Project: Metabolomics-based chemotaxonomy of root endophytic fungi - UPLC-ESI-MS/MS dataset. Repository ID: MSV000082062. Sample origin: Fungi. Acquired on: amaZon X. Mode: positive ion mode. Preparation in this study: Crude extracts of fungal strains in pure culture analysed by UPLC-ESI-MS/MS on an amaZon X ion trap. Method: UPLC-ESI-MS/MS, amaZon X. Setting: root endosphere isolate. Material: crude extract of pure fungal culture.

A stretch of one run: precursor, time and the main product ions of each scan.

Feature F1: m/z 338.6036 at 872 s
109.136 7
123.117 14
135.070 8
149.126 11
159.175 9
163.173 15
167.124 9
178.145 9
179.153 11
191.204 20
223.249 9
238.898 8
240.275 15
251.155 10
254.271 7
282.173 7
302.022 9
303.295 100
320.243 8
320.974 8
321.299 94
322.088 8

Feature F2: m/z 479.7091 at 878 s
170.084 11
197.056 100
198.129 12
239.039 8
253.081 8
266.272 8
292.265 10
309.051 15
313.181 12
330.143 12
353.173 10
395.238 9
397.257 8
420.866 10
429.442 10
435.373 13
439.150 11
442.277 11
460.453 15
461.156 13
462.304 14
464.329 9

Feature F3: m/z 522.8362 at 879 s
177.169 17
217.099 12
255.051 10
270.296 100
283.259 11
297.109 12
299.300 33
349.046 9
361.178 11
378.315 11
391.262 20
393.084 11
398.210 11
409.278 9
459.268 9
461.258 12
465.356 38
477.248 11
503.059 9
505.278 23
506.393 19
507.116 10

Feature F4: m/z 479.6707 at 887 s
197.122 100
198.093 22
239.063 20
278.091 26
299.082 20
321.107 26
339.104 26
349.112 43
355.177 19
379.280 29
395.273 20
405.343 24
415.208 18
421.245 27
433.386 24
434.275 22
435.138 26
439.215 29
460.318 17
461.271 42
462.231 25
463.360 56

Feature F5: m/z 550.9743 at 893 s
279.231 3
296.347 5
297.147 5
298.374 100
299.335 19
300.375 5
326.265 3
339.234 4
343.233 3
350.209 3
405.255 5
435.192 3
465.166 3
467.447 4
490.227 6
517.273 3
531.424 4
532.333 9
533.178 9
534.318 7
534.899 3
535.332 27

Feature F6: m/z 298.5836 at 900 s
179.084 26
186.147 68
200.053 42
239.111 6
261.178 19
268.209 33
270.333 14
278.150 100
279.084 33

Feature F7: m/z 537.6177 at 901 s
197.075 14
213.056 12
255.104 100
256.138 12
257.060 2
261.000 2
269.960 3
281.082 2
311.116 2
381.379 2
425.334 2
465.173 2
471.434 2
478.829 2
491.366 4
492.331 4
497.200 11
503.580 2
517.527 3
518.516 22
519.421 3
521.298 2

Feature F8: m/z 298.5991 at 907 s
140.053 30
172.079 6
199.053 30
199.834 14
227.240 28
252.835 26
255.168 3
256.272 100
262.209 97
268.267 15
270.334 35
280.178 22

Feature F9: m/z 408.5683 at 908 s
226.138 25
240.167 17
242.102 9
255.165 10
268.173 36
269.114 6
284.131 5
308.187 10
322.259 9
336.250 7
350.262 94
351.263 29
352.292 6
364.249 31
365.320 14
366.315 100
367.317 23
368.243 6
380.258 38
381.256 11
390.299 36
391.303 10

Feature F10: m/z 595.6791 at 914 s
213.082 3
254.079 1
255.102 23
256.097 4
271.107 17
272.071 2
313.169 100
314.157 13
315.202 4
331.241 1
353.241 1
406.959 1
512.302 1
537.367 2
555.291 1
577.281 2
578.294 1
579.290 2

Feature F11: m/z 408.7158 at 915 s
213.132 10
226.132 21
227.142 9
239.035 8
240.075 17
255.143 12
268.135 25
280.177 8
281.098 10
322.193 12
338.262 9
350.246 100
351.241 26
363.254 37
364.268 34
365.254 10
366.267 85
367.409 16
380.294 45
381.255 7
390.269 35
391.265 27

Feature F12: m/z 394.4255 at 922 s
133.122 1
134.082 100
135.143 10
170.071 1
173.089 4
210.112 1
211.132 1
213.121 1
251.142 2
252.156 4
282.177 8
283.108 1
295.166 1
308.256 3
322.239 29
323.227 41
324.240 5
336.270 1
